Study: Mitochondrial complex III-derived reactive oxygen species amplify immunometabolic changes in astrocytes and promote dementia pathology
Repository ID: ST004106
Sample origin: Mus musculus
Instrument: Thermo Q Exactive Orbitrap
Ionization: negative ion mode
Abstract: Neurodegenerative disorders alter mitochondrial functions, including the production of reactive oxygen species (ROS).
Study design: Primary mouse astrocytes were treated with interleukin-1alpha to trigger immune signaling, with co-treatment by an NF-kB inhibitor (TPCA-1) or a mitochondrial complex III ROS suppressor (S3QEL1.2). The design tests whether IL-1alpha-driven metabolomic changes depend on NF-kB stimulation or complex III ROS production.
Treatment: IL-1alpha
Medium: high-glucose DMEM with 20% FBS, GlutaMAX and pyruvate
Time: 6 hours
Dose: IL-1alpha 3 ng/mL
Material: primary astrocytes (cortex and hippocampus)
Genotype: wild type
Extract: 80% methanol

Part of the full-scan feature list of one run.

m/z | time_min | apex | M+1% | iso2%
115.051 | 12.03 | 4.4e4 | - | -
343.020 | 12.05 | 2.7e5 | - | -
212.962 | 12.05 | 2.5e5 | - | -
156.030 | 12.05 | 2.2e5 | - | -
373.029 | 12.05 | 1.6e5 | - | -
412.074 | 12.05 | 1.5e5 | - | -
219.978 | 12.05 | 1.2e5 | - | -
393.073 | 12.05 | 6.6e4 | - | -
154.928 | 12.05 | 6.5e4 | - | -
405.091 | 12.05 | 6.2e4 | - | -
210.038 | 12.05 | 5.3e4 | - | -
373.016 | 12.05 | 5.3e4 | - | -
230.973 | 12.05 | 5.2e4 | - | -
210.016 | 12.05 | 5.1e4 | - | -
249.983 | 12.05 | 4.5e4 | - | -
182.013 | 12.05 | 4.4e4 | - | -
468.129 | 12.07 | 5.7e5 | 19 | -
253.050 | 12.07 | 2.7e5 | - | -
326.961 | 12.07 | 2.7e5 | - | -
382.042 | 12.07 | 2.2e5 | - | -
351.047 | 12.07 | 1.7e5 | - | -
346.054 | 12.07 | 1.4e5 | - | -
261.038 | 12.07 | 1.4e5 | - | -
175.038 | 12.07 | 1.2e5 | - | -
88.988 | 12.07 | 9.4e4 | - | -
310.071 | 12.07 | 9.0e4 | - | -
80.975 | 12.07 | 8.0e4 | - | -
329.987 | 12.07 | 7.9e4 | - | -
250.973 | 12.07 | 5.7e4 | - | -
284.032 | 12.07 | 4.2e4 | - | -
443.046 | 12.09 | 3.1e5 | 10 | -
211.025 | 12.09 | 1.3e5 | - | -
158.952 | 12.09 | 1.3e5 | - | -
259.022 | 12.09 | 1.2e5 | - | -
269.941 | 12.09 | 7.8e4 | - | -
313.044 | 12.09 | 7.4e4 | - | -
127.003 | 12.09 | 6.6e4 | - | -
236.929 | 12.09 | 5.9e4 | - | -
87.045 | 12.09 | 5.5e4 | - | -
252.924 | 12.09 | 4.3e4 | - | -
292.019 | 12.11 | 3.1e5 | 11 | 12
632.099 | 12.11 | 2.8e5 | 12 | -
288.006 | 12.11 | 2.3e5 | - | -
179.014 | 12.11 | 1.4e5 | - | -
289.995 | 12.11 | 1.3e5 | - | -
517.112 | 12.11 | 9.3e4 | - | -
562.083 | 12.11 | 8.6e4 | - | -
267.987 | 12.11 | 7.6e4 | - | -
519.040 | 12.11 | 6.8e4 | - | -
374.022 | 12.11 | 6.0e4 | - | -
865.115 | 12.11 | 5.6e4 | - | -
311.977 | 12.11 | 4.5e4 | - | -
584.065 | 12.11 | 4.4e4 | - | -
232.010 | 12.14 | 5.4e5 | 6 | -
120.981 | 12.14 | 3.0e5 | - | -
508.012 | 12.14 | 1.7e5 | 26 | -
654.082 | 12.14 | 1.2e5 | - | -
443.033 | 12.14 | 9.1e4 | - | -
637.057 | 12.14 | 9.1e4 | - | -
154.014 | 12.14 | 7.5e4 | - | -
323.028 | 12.14 | 6.7e4 | - | -
274.008 | 12.14 | 5.7e4 | - | -
309.953 | 12.14 | 5.1e4 | - | -
314.013 | 12.14 | 5.0e4 | - | -
387.071 | 12.14 | 3.9e4 | - | -
177.040 | 12.16 | 3.9e5 | - | -
99.006 | 12.16 | 1.6e5 | - | -
243.027 | 12.16 | 8.3e4 | - | -
341.004 | 12.18 | 3.8e5 | - | -
322.043 | 12.18 | 4.8e4 | - | -
824.175 | 12.18 | 4.6e4 | - | -
638.126 | 12.18 | 4.6e4 | - | -
391.058 | 12.18 | 4.3e4 | - | -
380.026 | 12.20 | 3.0e5 | - | -
344.038 | 12.20 | 3.0e5 | - | -
331.043 | 12.20 | 1.5e5 | - | -
400.970 | 12.20 | 5.7e4 | - | -
335.157 | 12.20 | 5.2e4 | - | -
302.028 | 12.20 | 4.9e4 | - | -
349.054 | 12.20 | 4.4e4 | - | -
403.075 | 12.20 | 4.3e4 | - | -
591.062 | 12.20 | 4.2e4 | - | -
324.945 | 12.22 | 5.5e5 | 8 | 6
628.056 | 12.22 | 3.9e5 | 21 | -
228.957 | 12.22 | 3.0e5 | - | -
476.074 | 12.22 | 1.7e5 | - | -
839.091 | 12.22 | 1.6e5 | 28 | -
817.110 | 12.22 | 1.3e5 | - | -
342.956 | 12.22 | 1.0e5 | - | -
332.038 | 12.22 | 8.1e4 | - | -
236.992 | 12.22 | 8.0e4 | - | -
688.064 | 12.22 | 7.4e4 | - | -
402.922 | 12.22 | 6.8e4 | - | -
431.070 | 12.22 | 6.6e4 | - | -
402.008 | 12.22 | 5.3e4 | - | -
420.933 | 12.22 | 5.1e4 | - | -
710.046 | 12.22 | 4.5e4 | - | -
265.974 | 12.24 | 3.3e5 | - | -
329.028 | 12.24 | 2.1e5 | - | -
380.945 | 12.24 | 1.9e5 | - | -
356.999 | 12.24 | 1.4e5 | - | -
460.086 | 12.24 | 1.3e5 | - | -
416.966 | 12.24 | 1.1e5 | - | -
257.033 | 12.24 | 9.6e4 | - | -
151.521 | 12.24 | 8.3e4 | - | -
250.993 | 12.24 | 7.8e4 | - | -
346.893 | 12.24 | 6.8e4 | - | -
307.151 | 12.24 | 5.8e4 | - | -
344.023 | 12.24 | 4.2e4 | - | -
430.021 | 12.24 | 4.0e4 | - | -
399.009 | 12.26 | 2.8e5 | - | -
726.033 | 12.26 | 1.7e5 | - | -
365.999 | 12.26 | 1.4e5 | - | -
497.101 | 12.26 | 1.3e5 | - | -
248.957 | 12.26 | 1.1e5 | - | -
269.915 | 12.26 | 9.4e4 | - | -
503.057 | 12.26 | 8.0e4 | - | -
183.041 | 12.26 | 7.4e4 | - | -
219.062 | 12.26 | 4.0e4 | - | -
266.921 | 12.26 | 3.9e4 | - | -
503.959 | 12.28 | 1.5e5 | - | -
196.001 | 12.28 | 1.1e5 | - | -
387.117 | 12.28 | 5.2e4 | - | -
197.895 | 12.30 | 3.4e5 | - | -
260.023 | 12.30 | 3.3e5 | - | -
178.884 | 12.30 | 2.6e5 | - | -
268.983 | 12.30 | 2.4e5 | - | -
193.953 | 12.30 | 2.3e5 | - | -
224.023 | 12.30 | 1.6e5 | - | -
194.901 | 12.30 | 1.5e5 | - | -
137.940 | 12.30 | 1.5e5 | - | -
257.007 | 12.30 | 1.1e5 | - | -
166.975 | 12.30 | 5.8e4 | - | -
135.031 | 12.30 | 5.7e4 | - | -
308.005 | 12.32 | 4.8e5 | - | -
237.988 | 12.32 | 4.6e5 | - | -
241.059 | 12.32 | 2.7e5 | - | -
523.997 | 12.32 | 2.3e5 | - | -
404.053 | 12.32 | 1.4e5 | - | -
141.030 | 12.32 | 1.3e5 | - | -
112.052 | 12.32 | 9.3e4 | - | -
405.982 | 12.34 | 5.6e5 | - | -
73.029 | 12.34 | 3.4e5 | - | -
236.902 | 12.34 | 3.1e5 | - | -
96.963 | 12.34 | 2.4e5 | - | -
316.868 | 12.34 | 2.3e5 | - | -
255.233 | 12.34 | 1.8e5 | - | -
339.036 | 12.34 | 1.5e5 | - | -
245.006 | 12.34 | 1.4e5 | - | -
258.926 | 12.34 | 1.4e5 | - | -
292.938 | 12.36 | 5.9e5 | - | -
184.986 | 12.36 | 5.5e5 | - | -
314.892 | 12.36 | 5.3e5 | - | -
79.966 | 12.36 | 2.6e5 | - | -
214.996 | 12.36 | 2.4e5 | - | -
154.975 | 12.36 | 8.0e4 | - | -
140.976 | 12.38 | 3.3e5 | - | -
397.889 | 12.38 | 2.7e5 | - | -
414.867 | 12.38 | 2.1e5 | - | -
282.962 | 12.38 | 8.1e4 | - | -
83.014 | 12.38 | 5.7e4 | - | -
276.936 | 12.40 | 6.0e5 | 12 | -
782.806 | 12.40 | 3.9e5 | - | -
445.052 | 12.40 | 3.3e5 | - | -
73.232 | 12.40 | 3.3e5 | - | -
173.009 | 12.40 | 1.5e5 | - | -
262.093 | 12.40 | 1.0e5 | - | -
73.215 | 12.40 | 6.9e4 | - | -
77.884 | 12.40 | 6.4e4 | - | -
77.885 | 12.40 | 4.6e4 | - | -
176.874 | 12.42 | 3.7e5 | - | -
96.976 | 12.42 | 3.3e5 | - | -
264.952 | 12.42 | 2.4e5 | - | -
176.950 | 12.42 | 2.4e5 | - | -
87.020 | 12.42 | 1.8e5 | - | -
840.306 | 12.42 | 1.6e5 | - | -
537.742 | 12.42 | 8.0e4 | - | -
392.904 | 12.44 | 3.6e5 | - | -
178.960 | 12.44 | 3.5e5 | - | -
80.963 | 12.44 | 3.4e5 | - | -
791.318 | 12.44 | 1.9e5 | - | -
880.782 | 12.44 | 1.9e5 | - | -
374.913 | 12.44 | 1.5e5 | - | -
490.880 | 12.44 | 1.5e5 | - | -
97.974 | 12.46 | 5.9e5 | - | -
96.975 | 12.46 | 5.6e5 | - | -
176.948 | 12.46 | 3.4e5 | - | -
413.870 | 12.46 | 2.4e5 | - | -
202.072 | 12.46 | 2.1e5 | - | -
189.051 | 12.46 | 1.9e5 | - | -
140.035 | 12.46 | 1.8e5 | - | -
277.032 | 12.46 | 1.4e5 | - | -
96.995 | 12.48 | 5.6e5 | - | -
176.997 | 12.48 | 2.9e5 | - | -
137.035 | 12.48 | 2.5e5 | - | -
167.997 | 12.48 | 1.8e5 | - | -
175.947 | 12.48 | 1.7e5 | - | -
194.966 | 12.50 | 3.8e5 | - | -
96.960 | 12.50 | 2.5e5 | - | -
732.721 | 12.50 | 2.5e5 | - | -
194.975 | 12.50 | 2.2e5 | - | -
634.744 | 12.50 | 1.9e5 | - | -
146.028 | 12.50 | 1.4e5 | - | -
176.954 | 12.50 | 1.4e5 | - | -
157.087 | 12.50 | 1.0e5 | - | -
154.051 | 12.50 | 6.8e4 | - | -
111.020 | 12.52 | 3.0e5 | - | -
273.001 | 12.54 | 1.7e5 | - | -
176.912 | 12.54 | 1.2e5 | - | -
432.856 | 12.54 | 1.1e5 | - | -
97.976 | 12.54 | 1.1e5 | - | -
278.934 | 12.54 | 1.0e5 | - | -
194.912 | 12.54 | 8.6e4 | - | -
198.917 | 12.56 | 2.8e5 | - | -
130.051 | 12.56 | 1.9e5 | - | -
652.755 | 12.56 | 1.3e5 | - | -
78.954 | 12.56 | 1.0e5 | - | -
300.909 | 12.56 | 4.2e4 | - | -
122.025 | 12.58 | 5.4e5 | - | -
496.862 | 12.58 | 2.9e5 | - | -
123.056 | 12.58 | 1.6e5 | - | -
240.978 | 12.58 | 1.4e5 | - | -
330.879 | 12.58 | 1.3e5 | - | -
162.020 | 12.58 | 1.2e5 | - | -
139.980 | 12.58 | 7.9e4 | - | -
184.061 | 12.58 | 5.6e4 | - | -
112.004 | 12.60 | 1.3e5 | - | -
242.985 | 12.60 | 1.1e5 | - | -
155.046 | 12.60 | 1.0e5 | - | -
632.768 | 12.60 | 9.3e4 | - | -
232.902 | 12.60 | 8.8e4 | - | -
78.962 | 12.60 | 7.5e4 | - | -
618.784 | 12.62 | 1.3e5 | - | -
181.072 | 12.62 | 1.1e5 | - | -
123.009 | 12.62 | 1.1e5 | - | -
454.976 | 12.62 | 9.2e4 | - | -
514.823 | 12.64 | 2.1e5 | - | -
165.055 | 12.64 | 7.4e4 | - | -
185.082 | 12.64 | 6.7e4 | - | -
215.010 | 12.66 | 3.4e5 | - | -
146.025 | 12.66 | 2.2e5 | - | -
153.030 | 12.66 | 1.4e5 | - | -
135.031 | 12.66 | 7.8e4 | - | -
127.003 | 12.66 | 7.7e4 | - | -
129.030 | 12.66 | 7.3e4 | - | -
90.028 | 12.66 | 7.2e4 | - | -
160.061 | 12.66 | 6.6e4 | - | -
335.879 | 12.66 | 6.0e4 | - | -
404.053 | 12.68 | 9.0e4 | - | -
154.014 | 12.68 | 8.2e4 | - | -
167.046 | 12.68 | 7.5e4 | - | -
114.056 | 12.68 | 7.0e4 | - | -
227.015 | 12.68 | 6.8e4 | - | -
171.066 | 12.68 | 6.0e4 | - | -
100.040 | 12.68 | 5.8e4 | - | -
394.846 | 12.68 | 5.4e4 | - | -
179.035 | 12.68 | 4.9e4 | - | -
113.024 | 12.70 | 3.8e5 | - | -
137.986 | 12.70 | 1.0e5 | - | -
478.921 | 12.70 | 8.0e4 | - | -
162.041 | 12.70 | 5.3e4 | - | -
253.093 | 12.70 | 4.9e4 | - | -
178.051 | 12.70 | 4.4e4 | - | -
387.092 | 12.72 | 2.7e5 | 14 | -
279.566 | 12.72 | 1.6e5 | - | -
137.024 | 12.72 | 1.5e5 | - | -
95.025 | 12.72 | 1.0e5 | - | -
207.051 | 12.72 | 8.3e4 | - | -
94.990 | 12.72 | 7.8e4 | - | -
154.026 | 12.72 | 5.9e4 | - | -
512.842 | 12.72 | 5.4e4 | - | -
512.838 | 12.72 | 5.2e4 | - | -
169.025 | 12.72 | 5.0e4 | - | -
165.019 | 12.72 | 4.7e4 | - | -
178.972 | 12.74 | 5.8e5 | - | -
197.894 | 12.74 | 4.1e5 | 16 | -
560.139 | 12.74 | 2.2e5 | 22 | -
172.025 | 12.74 | 1.5e5 | - | -
98.949 | 12.74 | 8.8e4 | - | -
138.031 | 12.74 | 7.2e4 | - | -
495.866 | 12.74 | 7.1e4 | - | -
131.071 | 12.74 | 6.9e4 | - | -
108.045 | 12.74 | 6.9e4 | - | -
308.057 | 12.74 | 6.7e4 | - | -
198.959 | 12.74 | 6.5e4 | - | -
155.010 | 12.74 | 5.8e4 | - | -
535.784 | 12.74 | 5.5e4 | - | -
485.069 | 12.74 | 4.4e4 | - | -
159.965 | 12.74 | 4.2e4 | - | -
169.062 | 12.74 | 4.2e4 | - | -
298.856 | 12.74 | 3.9e4 | - | -
75.009 | 12.76 | 3.6e5 | - | -
141.019 | 12.76 | 1.2e5 | - | -
139.017 | 12.76 | 9.3e4 | - | -
294.871 | 12.76 | 6.9e4 | - | -
242.080 | 12.76 | 6.5e4 | - | -
154.975 | 12.76 | 5.6e4 | - | -
116.983 | 12.76 | 5.4e4 | - | -
164.035 | 12.76 | 5.1e4 | - | -
271.104 | 12.76 | 5.0e4 | - | -
215.033 | 12.76 | 4.5e4 | - | -
806.752 | 12.76 | 4.5e4 | - | -
534.804 | 12.78 | 1.8e5 | - | -
255.233 | 12.78 | 1.7e5 | 23 | -
158.910 | 12.78 | 7.9e4 | - | -
145.008 | 12.78 | 7.7e4 | - | -
706.811 | 12.78 | 7.4e4 | - | -
156.005 | 12.78 | 4.4e4 | - | -
135.945 | 12.80 | 4.4e5 | - | -
241.059 | 12.80 | 2.8e5 | - | -
194.900 | 12.80 | 2.2e5 | - | -
126.020 | 12.80 | 1.7e5 | - | -
261.001 | 12.80 | 1.6e5 | - | -
207.014 | 12.80 | 9.0e4 | - | -
124.051 | 12.80 | 8.3e4 | - | -
171.020 | 12.80 | 7.8e4 | - | -
151.040 | 12.80 | 6.7e4 | - | -
414.886 | 12.80 | 4.6e4 | - | -
139.051 | 12.80 | 4.2e4 | - | -
193.953 | 12.82 | 2.5e5 | - | -
166.993 | 12.82 | 2.1e5 | - | -
95.976 | 12.82 | 1.5e5 | - | -
608.836 | 12.82 | 1.5e5 | - | -
198.893 | 12.82 | 1.1e5 | - | -
436.827 | 12.82 | 1.1e5 | - | -
154.087 | 12.82 | 8.5e4 | - | -
171.102 | 12.82 | 8.2e4 | - | -
117.056 | 12.82 | 7.1e4 | - | -
339.036 | 12.82 | 6.4e4 | - | -
364.944 | 12.82 | 4.8e4 | - | -
182.046 | 12.82 | 4.4e4 | - | -
121.041 | 12.82 | 4.2e4 | - | -
296.894 | 12.82 | 4.2e4 | - | -
75.009 | 12.85 | 3.4e5 | - | -
242.991 | 12.85 | 3.3e5 | - | -
156.912 | 12.85 | 1.6e5 | - | -
152.035 | 12.85 | 7.0e4 | - | -
612.800 | 12.85 | 5.6e4 | - | -
178.884 | 12.87 | 3.1e5 | - | -
112.986 | 12.87 | 1.8e5 | - | -
137.940 | 12.87 | 1.6e5 | - | -
210.007 | 12.87 | 1.0e5 | - | -
173.082 | 12.87 | 4.9e4 | - | -
142.025 | 12.87 | 4.2e4 | - | -
510.859 | 12.89 | 2.4e5 | - | -
103.004 | 12.89 | 1.1e5 | - | -
632.782 | 12.89 | 8.8e4 | - | -
159.066 | 12.89 | 6.8e4 | - | -
170.046 | 12.89 | 6.7e4 | - | -
167.035 | 12.89 | 5.5e4 | - | -
804.784 | 12.89 | 5.2e4 | - | -
526.832 | 12.89 | 5.1e4 | - | -
316.909 | 12.89 | 4.0e4 | - | -
166.018 | 12.89 | 3.9e4 | - | -
122.025 | 12.91 | 4.4e5 | - | -
630.816 | 12.91 | 6.8e4 | - | -
484.986 | 12.91 | 4.2e4 | - | -
387.010 | 12.93 | 2.1e5 | - | -
428.855 | 12.93 | 9.4e4 | - | -
268.988 | 12.93 | 8.8e4 | - | -
96.009 | 12.93 | 7.3e4 | - | -
480.981 | 12.93 | 5.2e4 | - | -
201.135 | 12.93 | 4.8e4 | - | -
730.754 | 12.93 | 4.4e4 | - | -
289.033 | 12.95 | 5.0e5 | 9 | -
82.041 | 12.95 | 6.2e4 | - | -
305.032 | 12.95 | 5.6e4 | - | -
254.936 | 12.95 | 4.4e4 | - | -
552.802 | 12.95 | 3.9e4 | - | -
532.842 | 12.97 | 7.9e4 | - | -
826.760 | 12.97 | 5.8e4 | - | -
401.937 | 12.97 | 4.7e4 | - | -
96.995 | 12.97 | 4.5e4 | - | -
532.825 | 12.99 | 1.3e5 | - | -
308.098 | 12.99 | 9.5e4 | - | -
124.007 | 12.99 | 8.3e4 | - | -
272.947 | 12.99 | 8.3e4 | - | -
283.264 | 12.99 | 7.7e4 | - | -
307.080 | 12.99 | 6.3e4 | - | -
538.818 | 12.99 | 5.8e4 | - | -
728.790 | 12.99 | 4.9e4 | - | -
163.040 | 12.99 | 4.1e4 | - | -
237.980 | 13.01 | 4.5e5 | - | -
336.954 | 13.01 | 9.6e4 | - | -
434.864 | 13.01 | 9.6e4 | - | -
458.852 | 13.01 | 6.8e4 | - | -
434.850 | 13.01 | 6.7e4 | - | -
379.955 | 13.01 | 6.6e4 | - | -
140.994 | 13.01 | 5.8e4 | - | -
336.886 | 13.01 | 5.8e4 | - | -
425.080 | 13.01 | 5.2e4 | - | -
406.075 | 13.01 | 4.3e4 | - | -
122.025 | 13.03 | 4.6e5 | - | -
281.978 | 13.03 | 3.3e5 | - | -
133.007 | 13.03 | 2.8e5 | - | -
391.966 | 13.03 | 4.0e4 | - | -
274.025 | 13.05 | 4.3e5 | 12 | 39
331.948 | 13.05 | 9.0e4 | - | -
158.046 | 13.05 | 8.0e4 | - | -
129.092 | 13.05 | 4.5e4 | - | -
